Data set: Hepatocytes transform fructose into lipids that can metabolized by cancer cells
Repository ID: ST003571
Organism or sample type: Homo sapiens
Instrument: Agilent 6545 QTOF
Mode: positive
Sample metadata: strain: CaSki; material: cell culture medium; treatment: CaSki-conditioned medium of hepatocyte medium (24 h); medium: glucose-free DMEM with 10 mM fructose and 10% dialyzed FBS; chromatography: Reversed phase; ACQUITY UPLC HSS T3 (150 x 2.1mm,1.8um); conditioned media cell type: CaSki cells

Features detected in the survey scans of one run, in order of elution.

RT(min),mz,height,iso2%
25.87,744.5,3.1e2,-
25.90,257.2,3.4e2,-
25.94,678.5,3.1e2,-
25.95,526.4,3.0e2,-
25.97,836.6,2.8e2,-
25.98,908.6,3.4e2,-
25.98,766.5,3.0e2,-
25.98,371.2,2.6e2,-
26.08,488.4,3.9e2,-
26.08,766.5,2.5e2,-
26.09,980.6,3.4e2,-
26.09,700.4,2.6e2,-
26.10,526.4,2.6e2,-
26.12,792.6,3.5e2,-
26.14,744.5,3.9e2,-
26.17,936.6,4.1e2,-
26.17,908.6,2.7e2,-
26.18,788.5,3.4e2,-
26.18,672.4,2.9e2,-
26.18,722.5,2.5e2,-
26.20,864.5,3.6e2,-
26.21,700.4,3.1e2,-
26.22,678.5,2.8e2,-
26.22,526.4,2.6e2,-
26.28,952.6,2.6e2,-
26.30,672.4,2.8e2,-
26.40,893.5,3.6e2,-
26.41,836.6,3.5e2,-
26.42,700.4,3.1e2,-
26.44,672.4,3.2e2,-
26.46,788.5,2.9e2,-
26.47,810.6,2.5e2,-
26.48,820.5,2.6e2,-
26.50,226.2,3.6e2,-
26.57,722.5,3.1e2,-
26.58,700.4,2.9e2,-
26.59,980.6,3.1e2,-
26.60,672.4,3.3e2,-
26.60,908.6,2.8e2,-
26.60,836.6,3.3e2,-
26.61,526.4,3.6e2,-
26.64,284.3,3.8e2,-
26.69,936.6,4.4e2,-
26.76,788.5,3.1e2,-
26.76,980.6,3.0e2,-
26.79,678.5,3.3e2,-
26.79,766.5,3.1e2,-
26.80,836.6,3.5e2,-
26.80,820.5,2.6e2,-
26.81,617.5,3.0e2,-
26.83,482.4,4.3e2,-
26.84,526.4,3.3e2,-
26.87,722.5,2.6e2,-
26.89,284.3,3.8e2,-
26.90,836.6,2.6e2,-
26.92,936.6,3.7e2,-
